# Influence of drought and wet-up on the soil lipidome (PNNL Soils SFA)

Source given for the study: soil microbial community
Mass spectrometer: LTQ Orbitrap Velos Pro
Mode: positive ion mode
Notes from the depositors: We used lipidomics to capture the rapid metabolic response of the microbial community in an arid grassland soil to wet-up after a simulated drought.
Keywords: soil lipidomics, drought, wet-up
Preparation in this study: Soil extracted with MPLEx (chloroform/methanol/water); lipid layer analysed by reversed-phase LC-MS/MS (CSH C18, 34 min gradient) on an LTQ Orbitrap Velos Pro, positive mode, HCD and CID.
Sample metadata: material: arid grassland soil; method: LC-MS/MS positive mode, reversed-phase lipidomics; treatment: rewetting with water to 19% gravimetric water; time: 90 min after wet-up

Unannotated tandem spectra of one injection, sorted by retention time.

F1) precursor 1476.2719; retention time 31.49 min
strong (>30%): 1476.2736
weak (<5%): 1475.7983 1475.6012 1475.4736 1475.2606 1475.1530

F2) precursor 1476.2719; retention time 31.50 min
strong (>30%): 1476.5935

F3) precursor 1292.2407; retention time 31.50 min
strong (>30%): 1274.2797 1218.2225 737.7086 719.7739 701.6783
medium (5-30%): 1292.2522 1256.4048 1200.3036 683.7474 663.6929 645.6782 629.7041 627.6526 611.6609 609.6485 555.6291 553.6010 551.6281

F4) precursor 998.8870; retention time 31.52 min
strong (>30%): 980.9997
medium (5-30%): 981.9799 963.0052 944.9453 528.5375
weak (<5%): 546.5575 512.5515 510.5250

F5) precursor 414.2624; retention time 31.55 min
strong (>30%): 397.2534 396.2915 395.3402
medium (5-30%): 216.0324
weak (<5%): 297.2302 97.0276

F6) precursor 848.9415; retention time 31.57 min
strong (>30%): 848.9406
medium (5-30%): 591.6628
weak (<5%): 831.9305 830.9329 829.9284 592.6664 590.6595 536.6038 535.5995 534.5967

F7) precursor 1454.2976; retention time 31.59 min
strong (>30%): 1436.4951 847.0516
medium (5-30%): 1437.1715 1435.7478 1420.3092 1396.0564 1394.9468 1380.1581 1243.6420 1217.0222 1199.8665 1197.9808 1111.9812 1057.7301 1046.9565 1041.7604 1040.0757 961.0076

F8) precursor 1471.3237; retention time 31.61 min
strong (>30%): 1462.8827 1439.4924 1413.8135 1074.0006 1054.2892 1007.0587 974.2085 878.2227 544.4924 439.1925
medium (5-30%): 1409.2361 1400.7483 1216.3094 1190.1589 1043.1509 1032.1322 988.9073 423.2341

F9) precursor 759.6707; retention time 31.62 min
strong (>30%): 401.3520 384.3253
medium (5-30%): 759.6613 665.5956 355.2982 102.1275
weak (<5%): 685.8329 174.1926

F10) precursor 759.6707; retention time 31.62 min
strong (>30%): 701.6241 683.6357 665.6136

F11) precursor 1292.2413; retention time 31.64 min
strong (>30%): 1274.3750 1218.2960 737.6617 719.6420 701.7453
medium (5-30%): 1273.7341 1256.2631 1200.2482 683.7448 645.7676 629.7405 627.6548 611.6592 609.6721 607.5984 569.6422 553.5734 551.6440

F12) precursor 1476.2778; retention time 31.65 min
strong (>30%): 1474.7761 1474.6036 1474.4308 1474.2677 1474.0828 1473.9222 1473.7500 1473.5760 1473.4083 1473.2291 1473.0725 1472.7302 1472.3917 1472.1969 1472.0508 1471.3621 1453.8777 1452.9055

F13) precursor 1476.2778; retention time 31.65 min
strong (>30%): 1460.7455 1459.8542 1410.7551 1316.4996 1315.3705
medium (5-30%): 1445.8759 1434.4270 1419.6672 1415.7094 1378.0592 1334.1429 1240.2871 1139.3359 1083.6211 935.1896 927.0989 771.2327 717.8546

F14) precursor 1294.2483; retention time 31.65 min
strong (>30%): 1276.2855
medium (5-30%): 1258.3074 1220.3850 1202.1647 739.7543 738.8327 737.7069 721.6900 720.6892 703.8014 702.7505 701.7065 684.8607 646.6962 645.7192 610.6296 554.7057 553.6244

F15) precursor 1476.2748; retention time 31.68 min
strong (>30%): 1476.2739
weak (<5%): 1475.8441 1475.6107 1475.4532 1475.3103

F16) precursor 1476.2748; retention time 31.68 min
strong (>30%): 1476.4747

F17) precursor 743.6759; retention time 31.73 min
strong (>30%): 685.6301 667.6686
medium (5-30%): 725.6630 674.3471
weak (<5%): 726.4551 686.4506 675.4299

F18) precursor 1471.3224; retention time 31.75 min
strong (>30%): 1455.3093 1454.4622 1453.6768 1078.0624 813.3055
medium (5-30%): 1440.2257 1436.5171 1418.2206 1403.6356 1244.4629 1187.7062 1129.2039 1104.0798 1057.5557 991.8066 941.9520 788.7976 655.4681

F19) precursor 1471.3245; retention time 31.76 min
strong (>30%): 1454.0973 1453.1715 1413.7488
medium (5-30%): 1455.1205 1438.4427 1340.4741 1301.8173 1290.8806 1256.6334 1223.8624 1219.1329 1215.2264 1184.1581 1147.0115 1132.1053 1092.0244 1058.8646 1042.0254

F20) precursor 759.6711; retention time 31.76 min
strong (>30%): 701.6225 683.6478
medium (5-30%): 665.6836

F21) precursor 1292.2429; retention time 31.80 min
strong (>30%): 1274.2668 737.7269
medium (5-30%): 1256.3271 1218.2867 1200.2782 719.7042 701.7270 683.7576 665.6556 645.6851 629.7347 627.6885 611.6930 609.6493 607.6681 569.6418 553.6039 551.6448

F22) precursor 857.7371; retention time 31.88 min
strong (>30%): 441.3721 179.1064 165.0907
medium (5-30%): 839.8566 591.4397 443.3871 219.1376 217.1218 205.1218 191.1064 189.0907 177.0907 175.0751 151.0751
weak (<5%): 325.1430 203.1064

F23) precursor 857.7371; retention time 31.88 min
strong (>30%): 591.4177 441.3641
medium (5-30%): 839.8268 593.4070 443.3704
weak (<5%): 441.9976

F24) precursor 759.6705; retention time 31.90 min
strong (>30%): 401.3518 384.3254
medium (5-30%): 759.6718 665.5945 355.2984
weak (<5%): 496.2548

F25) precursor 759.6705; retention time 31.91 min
strong (>30%): 701.6065 683.6453 665.6006

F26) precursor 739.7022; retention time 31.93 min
strong (>30%): 681.6818
weak (<5%): 663.7857

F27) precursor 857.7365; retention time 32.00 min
strong (>30%): 441.3719 179.1064 165.0907
medium (5-30%): 591.4396 443.3875 219.1373 205.1219 191.1062 189.0907 177.0907 175.0751 151.0751
weak (<5%): 217.1218 203.1063

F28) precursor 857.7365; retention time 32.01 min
strong (>30%): 591.4327 441.3528
medium (5-30%): 839.6822 593.4728 443.4010

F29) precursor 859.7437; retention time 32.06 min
strong (>30%): 442.3746 179.1063 166.0940 165.0906
medium (5-30%): 593.4465 592.4440 444.3903 443.3796 441.3713 219.1379 191.1065 189.0906 180.1096 178.0942 177.0906 176.0782 175.0750 151.0750

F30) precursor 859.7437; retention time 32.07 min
strong (>30%): 841.8281 593.4933 592.5007 443.3959 442.4185 441.4242
medium (5-30%): 843.0019 841.1450 595.5067 594.5512 591.4586 445.3749 444.3928
weak (<5%): 791.2246 417.4493 416.3669
